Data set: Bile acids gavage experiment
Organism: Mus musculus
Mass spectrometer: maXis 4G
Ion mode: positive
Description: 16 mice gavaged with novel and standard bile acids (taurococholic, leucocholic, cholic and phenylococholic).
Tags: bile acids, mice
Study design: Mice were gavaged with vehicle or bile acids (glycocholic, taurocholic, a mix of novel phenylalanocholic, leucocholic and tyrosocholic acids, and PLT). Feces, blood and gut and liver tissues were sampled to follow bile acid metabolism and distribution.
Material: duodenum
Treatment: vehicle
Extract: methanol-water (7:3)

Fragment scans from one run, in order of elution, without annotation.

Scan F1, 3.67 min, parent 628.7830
50-100%: m/z 216.0974	522.2723
15-50%: m/z 105.0673	147.1127	181.0598	199.0712	345.1393	523.2770
0-15%: m/z 120.0803	201.1217	215.1400	217.1022	245.1284	277.1174	278.1536	328.1116	425.2187	628.7823

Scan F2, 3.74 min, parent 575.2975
50-100%: m/z 226.1155	302.1479	357.2105
15-50%: m/z 86.0985	129.1040	132.1015	155.0810	159.0890	173.1272	185.1290	187.1095	201.1228	203.1373	215.1366	229.1169	229.1533	346.0862	358.2157

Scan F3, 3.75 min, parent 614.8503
50-100%: m/z 201.1231	229.1184	229.1541	244.1269	285.1539	302.1476
15-50%: m/z 120.0798	129.1069	159.0903	171.1097	185.1654	197.1251	215.1398	258.1433	357.2025	384.2248	385.2209	502.2605

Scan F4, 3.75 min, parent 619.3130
50-100%: m/z 302.1485
15-50%: m/z 200.1380	201.1227	228.1299	229.1156	244.1300	263.1360	286.1417	357.2126	417.2456	427.2330	445.2433	544.3115
0-15%: m/z 120.0821	217.1318	314.1510	332.1558	543.2954

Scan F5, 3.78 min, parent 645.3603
50-100%: m/z 201.1055	229.0998	376.1650	401.1997
15-50%: m/z 185.1266	215.1382	229.1533	230.1052	243.1303	272.1724	300.1526	377.1726	383.1839	415.2122	461.2498	489.2516	514.2888	645.3554

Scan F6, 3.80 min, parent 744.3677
50-100%: m/z 247.1119	529.2800
15-50%: m/z 283.1740	402.1588	459.2445	515.2424	516.2493	530.2838	553.2955	628.3452
0-15%: m/z 217.1133	229.1521	245.1272	260.0869	331.1212	358.1921	384.1526	614.3166

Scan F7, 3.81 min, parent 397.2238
50-100%: m/z 129.1027	173.1272	226.1158	244.1275
15-50%: m/z 86.0978	120.0797	131.0804	209.0946	234.1471	391.1971
0-15%: m/z 116.0721	156.0779	183.1098	184.1126	199.1069	201.1257	279.1692	316.1486

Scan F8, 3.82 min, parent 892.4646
50-100%: m/z 531.2535
15-50%: m/z 237.1349	350.2172	532.2575	694.3181	892.4626
0-15%: m/z 199.1422	248.1192	263.1363	284.1386	385.1841	388.1844	390.2136	513.2490	617.3453	645.3364	695.3195	746.3912

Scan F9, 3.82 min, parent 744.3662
50-100%: m/z 247.1069	402.1603	529.2799
15-50%: m/z 248.1111	260.0847	283.1700	318.1252	459.2365	513.3080	515.2441	516.2559	521.2125	530.2806	553.2997	614.3181	741.4099	742.4124	744.3610

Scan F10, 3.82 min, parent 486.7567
50-100%: m/z 129.1020	243.1349
15-50%: m/z 86.0977	116.0734	120.0806	147.1124	159.0897	197.1281	199.1786	204.1329	215.1380	237.1337	242.1496	244.1298	245.1852	263.1373	390.2124	391.2252

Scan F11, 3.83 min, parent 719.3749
50-100%: m/z 215.1382	229.1190	242.1483	659.3442	660.3534
15-50%: m/z 159.0924	187.1098	201.1250	229.1535	232.1442	263.1385	499.2855	513.3041	602.3186	699.8552	716.3471	716.3976	717.3795

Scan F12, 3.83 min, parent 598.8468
50-100%: m/z 157.1332	242.1483
15-50%: m/z 185.1277	327.2369
0-15%: m/z 86.0982	129.1028	143.1178	159.0900	171.1120	204.1356	229.1534	237.1339	243.1503	328.2423	342.1233	355.2327	421.7343	455.2142
